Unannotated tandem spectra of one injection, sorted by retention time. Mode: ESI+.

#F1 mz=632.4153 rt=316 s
(86.0978,15) (95.0849,18) (129.1065,18) (163.1100,17) (173.1308,37) (209.8000,17) (355.2646,66) (373.2730,41) (392.2874,18) (410.7764,19) (429.2338,42) (430.2398,15) (446.2823,18) (446.7896,19) (447.2416,69) (465.2510,38) (484.2598,15) (489.9564,15) (605.3923,42) (605.8980,25) (629.3425,18) (632.4134,100)

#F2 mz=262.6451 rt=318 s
(95.0892,13) (127.0114,14) (133.0455,19) (149.0534,15) (154.9416,14) (170.0741,12) (171.1151,18) (181.9889,14) (189.0822,12) (194.1059,13) (201.0847,12) (203.0964,15) (205.0936,15) (211.0582,14) (223.0445,14) (224.1218,100) (230.0945,14) (231.0610,17) (233.1286,26) (242.1360,42) (249.1228,11) (254.1843,11)

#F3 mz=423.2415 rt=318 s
(133.0976,14) (145.1018,6) (150.1189,5) (159.1161,5) (175.1482,5) (199.1447,7) (213.1640,7) (259.2036,6) (273.1808,6) (277.2200,5) (295.2251,12) (299.1982,6) (305.2443,5) (321.2204,5) (323.2587,10) (337.2432,5) (355.2625,99) (356.2611,11) (373.2710,100) (374.2716,11) (391.2773,5) (421.2561,6)

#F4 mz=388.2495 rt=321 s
(107.0845,15) (159.1150,14) (213.1596,12) (223.1750,13) (257.1743,11) (264.1380,11) (265.2144,17) (273.2364,11) (275.1963,12) (280.2318,13) (293.2060,16) (307.2364,12) (311.2027,14) (313.1953,14) (353.2110,12) (353.2472,55) (355.2365,12) (355.2659,42) (357.0824,12) (371.2605,44) (372.2617,14) (388.2484,100)

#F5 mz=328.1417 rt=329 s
(177.0193,5) (195.0852,5) (208.0991,7) (215.1065,7) (219.1052,5) (220.1014,5) (238.1089,16) (239.1106,5) (247.2385,6) (257.2487,6) (262.1173,5) (263.2286,11) (265.2558,5) (268.1223,33) (269.1162,5) (274.1353,6) (298.1287,49) (299.1340,5) (308.1718,5) (311.2877,6) (312.2137,6) (328.1405,100)

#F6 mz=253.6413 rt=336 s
(81.0700,16) (101.0618,14) (105.0651,13) (154.9983,16) (155.9781,23) (170.0761,22) (171.0827,19) (173.0805,16) (181.0986,20) (185.0478,16) (189.0823,39) (202.1286,16) (206.1123,65) (211.0600,17) (215.1175,40) (219.0707,16) (224.1234,100) (233.1310,38) (234.1536,14) (239.1496,17) (242.1289,36) (245.1336,30)

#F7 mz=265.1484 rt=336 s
(95.0854,7) (159.1177,7) (165.0601,9) (169.0663,14) (170.0768,10) (184.0316,7) (196.0905,15) (199.0626,10) (201.1634,8) (203.0586,10) (205.0870,7) (206.1159,10) (212.1462,8) (215.1179,48) (217.0784,16) (224.1219,100) (233.1310,34) (241.1176,9) (242.1343,52) (245.1376,8) (254.1432,44) (263.1498,34)

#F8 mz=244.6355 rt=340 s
(135.1099,9) (148.1027,9) (161.0705,9) (175.0192,8) (179.0802,17) (180.1828,12) (203.1045,14) (205.1023,20) (206.1124,21) (207.1735,8) (208.0464,11) (212.0906,9) (215.0782,8) (215.1193,17) (222.0935,9) (224.1224,97) (228.9787,9) (233.0958,8) (233.1303,60) (233.2561,12) (233.8247,9) (242.1321,100)

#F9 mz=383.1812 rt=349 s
(119.0795,12) (129.0520,14) (145.0516,13) (159.1144,12) (165.1700,19) (170.0829,12) (195.1314,15) (201.0848,13) (205.0804,18) (273.0953,13) (277.2132,11) (281.2484,14) (301.1508,29) (301.2081,100) (302.2018,15) (319.2128,37) (325.2609,15) (326.6583,14) (331.1483,15) (347.2208,13) (375.0448,14) (381.2452,19)

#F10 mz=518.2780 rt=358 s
(85.0284,6) (157.0160,5) (261.1073,5) (395.2260,21) (396.2173,7) (413.2352,51) (414.2361,13) (431.2452,75) (432.2419,12) (449.2530,51) (467.2675,37) (468.2790,9) (469.2712,6) (477.2314,7) (493.2471,6) (495.2617,100) (496.2644,23) (497.2697,7) (497.3037,6) (507.4952,7) (513.2733,7) (516.3210,9)

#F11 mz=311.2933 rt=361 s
(81.0677,15) (97.0645,23) (107.0841,31) (126.1278,15) (129.1017,16) (135.1169,17) (143.1082,20) (182.0550,22) (242.0599,16) (245.2240,34) (247.9530,18) (248.2407,19) (250.1283,16) (253.1451,16) (260.1378,18) (263.2479,19) (265.2446,47) (280.7093,16) (284.1544,16) (287.1140,17) (309.2769,30) (311.2928,100)

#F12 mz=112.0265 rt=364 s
(84.0154,23) (87.0081,21) (88.0033,22) (89.0029,14) (98.0069,27) (109.0185,17) (112.0271,100)

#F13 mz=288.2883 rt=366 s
(95.0850,12) (109.0624,13) (122.1034,17) (143.0526,10) (145.0310,8) (161.1297,8) (213.8078,15) (242.2502,6) (243.0086,11) (244.2636,13) (253.9701,12) (258.2494,19) (266.0749,19) (271.0126,9) (275.1276,15) (288.2898,100)

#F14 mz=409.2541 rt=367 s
(135.1135,18) (149.1285,7) (151.1086,6) (159.0838,11) (173.1240,6) (222.1188,9) (244.2156,8) (266.1182,7) (300.6840,10) (303.1858,6) (304.1536,8) (339.2259,13) (355.2620,10) (357.2768,30) (358.2876,9) (364.2185,11) (367.1246,7) (371.3038,12) (392.3147,9) (407.2099,12) (407.2448,11) (409.2546,100)

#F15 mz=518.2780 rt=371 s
(182.9982,5) (355.2519,6) (373.2585,8) (391.2776,8) (395.2265,27) (396.2244,8) (413.2357,52) (414.2381,12) (431.2474,65) (432.2475,15) (449.2519,54) (450.2509,12) (467.2659,44) (468.2774,14) (477.2509,12) (495.2588,100) (496.2705,37) (497.3044,7) (507.9886,6) (513.2614,5) (514.2756,7) (515.3060,6)

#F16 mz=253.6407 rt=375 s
(86.0999,27) (119.0863,21) (124.0305,20) (130.9968,21) (132.9599,21) (135.1192,24) (140.1352,35) (161.1314,18) (167.0709,19) (170.1523,24) (177.0674,27) (183.1041,20) (190.0933,26) (191.1397,19) (215.1169,23) (216.1158,23) (218.0939,29) (224.1240,100) (228.0356,21) (233.1255,44) (244.0738,20) (245.1587,37)

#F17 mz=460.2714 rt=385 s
(85.0302,6) (91.0559,5) (119.0849,88) (120.0856,14) (129.0514,11) (135.0788,14) (138.0503,5) (147.0662,6) (158.1010,6) (194.9285,6) (221.0766,5) (235.1622,6) (281.1375,24) (300.1889,6) (355.0840,7) (397.2037,5) (415.2080,100) (416.2141,18) (421.3141,6) (432.1874,5) (458.3465,7) (460.2658,59)

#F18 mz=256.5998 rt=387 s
(121.0444,14) (121.0993,19) (131.0007,16) (135.0779,100) (137.0938,13) (158.0241,14) (169.0502,21) (177.1128,19) (179.0837,15) (190.0877,14) (197.1172,21) (200.9810,14) (211.1388,16) (215.0874,19) (220.1044,13) (224.1260,77) (224.2053,17) (233.1266,100) (235.0718,15) (235.1225,19) (245.1419,24) (254.0958,25)

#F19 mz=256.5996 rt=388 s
(133.0789,11) (135.0793,12) (148.0506,10) (168.0788,10) (170.0786,10) (177.0773,17) (180.0531,19) (188.0475,10) (203.0985,12) (209.0056,10) (217.0668,18) (219.2061,13) (223.0842,10) (224.1256,11) (226.1129,12) (233.1291,100) (234.1326,23) (236.0833,19) (245.1472,13) (247.0715,10) (247.1386,14) (254.1006,10)

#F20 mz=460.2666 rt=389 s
(119.0854,72) (135.0773,13) (159.0164,13) (172.9565,13) (193.1641,18) (221.1502,12) (231.1605,17) (242.1886,14) (279.2384,13) (281.1389,16) (341.2580,12) (362.1912,13) (363.2631,13) (408.2888,11) (413.2562,14) (415.2108,100) (416.2141,12) (420.2216,11) (423.2444,11) (426.0085,13) (428.2859,16) (458.2740,16)

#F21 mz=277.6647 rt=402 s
(83.0843,23) (133.0984,23) (161.1301,41) (162.0820,24) (164.0815,24) (170.0786,42) (171.0824,22) (177.0827,25) (203.0600,20) (204.1072,19) (216.1270,87) (225.1310,100) (226.1320,37) (234.1339,32) (237.1384,90) (239.1538,21) (246.1455,84) (248.1455,64) (253.1080,20) (255.1504,24) (266.1535,39) (271.1256,33)

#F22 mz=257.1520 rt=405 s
(79.0523,7) (95.0847,7) (109.1001,7) (147.1107,7) (157.0714,6) (163.0696,7) (178.0965,9) (179.0803,6) (184.0933,6) (185.0488,7) (197.0996,7) (204.1069,7) (207.1231,8) (216.1269,17) (225.1304,100) (226.1353,9) (234.1358,99) (237.1413,32) (243.1392,17) (246.1469,75) (249.1156,9) (255.1507,8)

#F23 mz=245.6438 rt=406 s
(93.0703,21) (107.0823,26) (116.9756,13) (136.0510,14) (148.1240,20) (153.9917,17) (162.0712,13) (169.0679,16) (169.0859,18) (177.0865,19) (207.0835,13) (216.0922,13) (216.1234,19) (218.0714,15) (225.1305,100) (228.1349,25) (233.1262,39) (234.1346,89) (234.8390,17) (243.0248,16) (243.1415,32) (244.1238,17)

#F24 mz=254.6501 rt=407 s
(85.0658,19) (109.0992,25) (139.0831,23) (151.1484,13) (159.0128,15) (170.0781,17) (178.0888,13) (184.9256,13) (196.0362,17) (207.1124,14) (209.0803,13) (216.1260,21) (225.0872,13) (225.1301,40) (230.1289,14) (233.0029,15) (233.0783,21) (233.1322,64) (234.1344,100) (243.1424,13) (245.1364,24) (251.1401,18)

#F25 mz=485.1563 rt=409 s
(123.1235,14) (144.0831,19) (165.0153,34) (177.0160,75) (178.0210,23) (184.0706,17) (195.0270,33) (225.1589,21) (253.0563,17) (271.0571,46) (279.2323,28) (285.0766,19) (297.0699,23) (299.2603,16) (313.2750,17) (379.1114,38) (391.1165,48) (392.1099,16) (451.3123,21) (463.1993,14) (467.3006,15) (485.1614,100)

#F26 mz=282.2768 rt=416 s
(97.0976,9) (136.9269,17) (154.9383,16) (155.0075,7) (163.1508,6) (167.1291,8) (192.9567,13) (201.0015,8) (211.0888,12) (215.1179,7) (220.1170,8) (223.9618,11) (240.1001,10) (247.2319,7) (248.8186,6) (249.1360,10) (252.2626,10) (255.2361,7) (262.0530,7) (262.1280,9) (266.2767,6) (282.2805,100)

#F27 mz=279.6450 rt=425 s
(79.0525,12) (86.0965,24) (94.0736,11) (124.9968,44) (136.9279,21) (142.0779,16) (151.1499,23) (155.0860,11) (159.0429,14) (177.0087,11) (180.9506,18) (183.0293,12) (184.0715,35) (190.0368,11) (210.0900,12) (211.1637,12) (239.1564,12) (240.0989,100) (245.2201,11) (247.9573,12) (253.1172,12) (270.1579,12)

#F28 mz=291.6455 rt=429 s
(112.9882,23) (124.9969,49) (128.0725,18) (148.0530,23) (153.9312,17) (166.0624,30) (171.1348,21) (176.9816,20) (177.0513,20) (179.0351,17) (184.0721,55) (193.0305,14) (198.9658,30) (204.8733,13) (211.0683,17) (215.0844,14) (217.0800,16) (240.0985,100) (244.1584,23) (255.1247,16) (276.0517,14) (280.9142,16)

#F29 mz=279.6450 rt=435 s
(83.0810,24) (86.0975,22) (98.9630,24) (112.9909,29) (121.0994,20) (139.0313,27) (158.0918,24) (167.1414,24) (175.1180,21) (180.9547,24) (181.0236,26) (184.0709,100) (187.0094,33) (195.0341,22) (205.1866,20) (226.0163,20) (228.9832,31) (229.1184,22) (240.0986,20) (251.1107,28) (263.2298,21) (271.1486,24)

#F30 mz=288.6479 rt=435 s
(95.0874,36) (97.9664,29) (104.1053,54) (131.0005,30) (147.0253,41) (147.0513,30) (155.0147,47) (175.0794,35) (184.0683,100) (192.9502,62) (210.9667,30) (240.0962,63) (254.9099,45) (255.0175,37) (267.1325,31) (268.1469,61) (274.0066,30) (277.1342,32) (279.1296,37) (286.9673,44) (287.0843,53) (287.1361,75)

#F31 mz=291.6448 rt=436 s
(93.0776,30) (104.1044,50) (118.9156,29) (132.9965,20) (133.0611,26) (135.9229,29) (136.9297,31) (162.0369,23) (162.9460,26) (180.9546,46) (184.0724,100) (198.9632,31) (209.1172,28) (216.0170,22) (216.9709,27) (226.0205,27) (235.0915,26) (240.0957,33) (241.9015,20) (272.9990,38) (275.1254,22) (283.1470,39)

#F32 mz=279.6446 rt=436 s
(111.0834,52) (112.9918,98) (115.0074,78) (124.9982,54) (130.9830,37) (136.9294,100) (165.0549,50) (166.1596,41) (168.9245,48) (180.9378,46) (180.9605,56) (198.0041,56) (198.9702,54) (210.9657,39) (238.1173,54) (240.0242,44) (244.2358,69) (250.1254,48) (257.1053,44) (268.9852,50) (269.1526,70) (271.1415,46)

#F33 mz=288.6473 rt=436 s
(85.1011,27) (86.1086,62) (113.0544,30) (159.1111,27) (167.0773,30) (170.0425,47) (172.0125,31) (172.9484,35) (184.0724,100) (213.1818,30) (219.0929,43) (221.9151,40) (240.1000,66) (247.1212,32) (249.9566,36) (255.1010,42) (255.2331,31) (255.9432,32) (264.1546,34) (268.1545,32) (268.2918,35) (282.0432,32)

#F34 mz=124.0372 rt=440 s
(113.9611,3) (124.0377,100)

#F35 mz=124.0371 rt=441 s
(115.9593,5) (124.0380,100)

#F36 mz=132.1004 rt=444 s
(86.0963,100) (92.9014,5) (100.0246,9) (109.0146,6) (132.0991,63)

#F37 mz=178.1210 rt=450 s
(84.9588,5) (95.8987,4) (107.0851,6) (112.9904,11) (116.9825,7) (119.0482,14) (131.0029,7) (167.0152,6) (178.1189,100)

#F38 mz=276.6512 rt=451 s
(85.0632,41) (95.0886,76) (99.0759,39) (103.0435,27) (137.1299,39) (141.0700,39) (154.9400,36) (158.0369,29) (164.0789,36) (177.0468,36) (180.9539,36) (184.0737,100) (200.0488,55) (214.9321,27) (230.0897,39) (234.1318,43) (240.0980,40) (243.9656,56) (250.9412,28) (255.9632,51) (268.0027,43) (272.0345,43)

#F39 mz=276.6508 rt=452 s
(81.0679,84) (93.0664,41) (95.0884,50) (104.1053,61) (137.0959,57) (146.0126,39) (168.0773,41) (181.0291,43) (184.0697,100) (185.1308,37) (190.9630,54) (191.1440,46) (192.8101,41) (201.0167,36) (203.0242,43) (228.9790,43) (234.0710,48) (237.0235,50) (243.2047,55) (256.0165,43) (267.8891,64) (274.0081,61)

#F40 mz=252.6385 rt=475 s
(84.0917,9) (118.9187,36) (136.9311,100) (137.0492,16) (154.9410,77) (172.0912,19) (172.9516,42) (174.9411,9) (175.9594,9) (181.0508,10) (181.1226,10) (189.0022,10) (190.9587,46) (193.9604,15) (194.9478,11) (207.1652,11) (219.2047,8) (224.9382,9) (229.9857,11) (236.0957,15) (236.1504,11) (240.0801,15)

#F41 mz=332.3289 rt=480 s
(83.0856,5) (85.1014,3) (117.0679,6) (119.0837,77) (120.0886,6) (135.1165,3) (136.0641,3) (157.0990,3) (165.1564,4) (212.2337,17) (214.9283,4) (239.2373,17) (277.2057,4) (279.1314,3) (282.3135,8) (283.3199,6) (312.3239,31) (313.2712,22) (313.3265,6) (314.3284,4) (330.3362,66) (332.3323,100)

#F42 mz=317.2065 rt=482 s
(99.0819,10) (184.0736,7) (185.1281,7) (186.1653,7) (193.0943,7) (195.0944,8) (203.0862,7) (223.0228,7) (249.1839,10) (256.1378,9) (265.1624,10) (265.9599,8) (273.1020,8) (273.7766,7) (285.0052,7) (287.1319,7) (290.1487,9) (290.9283,7) (296.1935,9) (296.9489,7) (315.1577,7) (317.2085,100)

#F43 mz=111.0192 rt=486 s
(75.0096,29) (78.9986,44) (87.0031,19) (88.0039,81) (90.0107,12) (90.9709,9) (96.0083,30) (96.9934,16) (97.0094,100) (98.0097,26) (99.0097,25) (100.0119,11) (101.0099,34) (103.9672,11) (106.0147,86) (107.0108,35) (109.0163,8) (109.0728,12)

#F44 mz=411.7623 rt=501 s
(85.0271,12) (85.8990,7) (118.9196,18) (127.1493,7) (136.9298,20) (144.1009,8) (147.0753,6) (154.9393,15) (172.9499,20) (179.1093,10) (179.1360,5) (192.9557,15) (210.9625,7) (228.9754,26) (246.9894,7) (264.1752,6) (293.1117,6) (371.2707,6) (381.7365,6) (409.1184,6) (410.2044,11) (411.7609,100)

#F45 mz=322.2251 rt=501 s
(112.0286,24) (121.0296,9) (123.1159,5) (130.9986,16) (136.9296,7) (149.0143,5) (154.9387,16) (206.0773,5) (212.2091,7) (217.1276,22) (223.0469,15) (228.9703,7) (233.9416,5) (267.1627,6) (282.6967,6) (285.1745,7) (285.2375,8) (295.2067,5) (303.1778,13) (320.0773,7) (320.2238,16) (322.2269,100)

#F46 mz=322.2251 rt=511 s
(103.0228,14) (106.0633,100) (112.0280,11) (113.0979,13) (120.0176,14) (121.0984,12) (149.1300,11) (165.1255,16) (180.1626,11) (195.1368,13) (211.2058,23) (233.2221,13) (242.1909,12) (265.2558,16) (267.1816,12) (283.2539,12) (285.1575,14) (285.1770,13) (288.1991,22) (303.1861,15) (305.1394,13) (322.2296,85)

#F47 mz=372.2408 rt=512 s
(93.0713,3) (121.0979,4) (131.0000,10) (147.1145,2) (149.0096,10) (149.1303,3) (163.1488,3) (167.0186,3) (177.1634,2) (187.1082,4) (196.1109,11) (205.1169,3) (243.2090,6) (261.2203,11) (262.2167,3) (317.1757,12) (318.1783,5) (335.1864,16) (336.1918,4) (353.2702,5) (370.2723,3) (372.2413,100)

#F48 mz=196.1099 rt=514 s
(81.0692,8) (91.0529,15) (93.0703,6) (105.0659,4) (107.0846,10) (119.0837,7) (121.0991,19) (123.1139,4) (131.0003,52) (131.0856,10) (148.0473,5) (149.0106,34) (153.9736,3) (154.9649,9) (166.9864,3) (167.0228,23) (168.9694,5) (171.0807,5) (172.9820,4) (179.1024,4) (192.1260,4) (196.1104,100)

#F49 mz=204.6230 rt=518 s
(81.0688,5) (83.0846,10) (95.0832,23) (107.0867,8) (112.9891,18) (116.9845,6) (121.0993,16) (123.1135,5) (131.0002,70) (131.9983,16) (133.9986,7) (139.1078,6) (149.0098,50) (149.1331,12) (161.9816,6) (164.1517,5) (167.0210,33) (168.0199,5) (184.1168,7) (190.0397,8) (193.1157,100) (202.1199,17)

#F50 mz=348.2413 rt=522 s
(98.1041,4) (109.0991,3) (112.0261,19) (112.9875,3) (121.0348,4) (131.0004,5) (141.0485,2) (148.9979,2) (185.0488,3) (202.1174,6) (219.2095,3) (223.0469,6) (230.1310,6) (231.1413,3) (237.2156,7) (273.1346,3) (293.1742,4) (311.1864,18) (311.2580,4) (312.1907,4) (329.2009,5) (348.2393,100)

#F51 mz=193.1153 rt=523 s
(101.0948,32) (112.0252,70) (112.9900,40) (120.0789,73) (130.9967,35) (135.0442,100) (135.1185,37) (149.0076,47) (166.9775,38) (167.0205,32) (170.9742,33) (176.9765,35) (179.9512,42) (190.0005,43) (193.1175,58)

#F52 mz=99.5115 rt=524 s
(80.1027,23) (87.0049,45) (88.0039,35) (88.0242,16) (96.0099,38) (97.0092,100)

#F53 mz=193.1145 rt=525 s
(86.9745,21) (120.0488,26) (125.0545,24) (130.9986,66) (135.0431,58) (149.0196,30) (150.1341,32) (159.0699,17) (162.9678,28) (166.9775,15) (167.0175,53) (168.0966,22) (168.9772,17) (173.9577,21) (193.1134,100)

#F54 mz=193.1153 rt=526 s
(82.0751,18) (83.0861,10) (107.0501,21) (112.0702,13) (123.9570,9) (130.9978,32) (135.0414,47) (135.0777,13) (137.1354,14) (149.0060,38) (150.9700,11) (152.9689,11) (160.9729,16) (164.9975,9) (167.0182,18) (178.1701,11) (193.1152,100)

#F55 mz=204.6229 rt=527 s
(83.0850,4) (107.0834,3) (109.1036,4) (121.0979,4) (130.9998,21) (149.0099,22) (167.0201,17) (184.1107,6) (193.0912,8) (193.1152,100) (194.1176,3) (202.1207,13)

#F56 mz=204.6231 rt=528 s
(79.0524,6) (91.0515,6) (95.0833,10) (96.0865,5) (97.0976,8) (98.9757,10) (100.9892,7) (109.0941,6) (111.1133,8) (112.9889,9) (116.9825,6) (121.0999,5) (125.1322,5) (131.0001,75) (136.1201,9) (149.0103,78) (149.1319,6) (165.1756,7) (167.0192,10) (184.1138,19) (193.1143,100) (202.1236,14)

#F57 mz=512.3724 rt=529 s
(112.0269,4) (131.0018,5) (135.1144,3) (149.0087,5) (223.0455,3) (230.1337,9) (293.1764,9) (311.1877,23) (312.1934,4) (329.1980,12) (330.1976,5) (341.3040,5) (348.2408,100) (348.7425,50) (349.2458,8) (350.2396,4) (385.2238,4) (510.3869,8) (512.3773,18)

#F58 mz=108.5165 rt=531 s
(87.0036,100) (96.0092,29) (97.0118,37) (98.0130,80) (106.0131,30)

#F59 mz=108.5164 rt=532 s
(77.9961,18) (85.0062,14) (87.0046,100) (96.0100,69) (98.0092,25)

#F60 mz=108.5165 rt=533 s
(82.0129,51) (87.0050,54) (96.0088,100) (97.9504,32)

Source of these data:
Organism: Mus musculus
Acquired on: maXis
Study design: Mouse liver samples from models of steatohepatitis progressing to hepatocellular carcinoma (MUP-uPA diet model and STAM model) with different immune-deficient genotypes. Metabolomics compares genotypes against wild type.
Preparation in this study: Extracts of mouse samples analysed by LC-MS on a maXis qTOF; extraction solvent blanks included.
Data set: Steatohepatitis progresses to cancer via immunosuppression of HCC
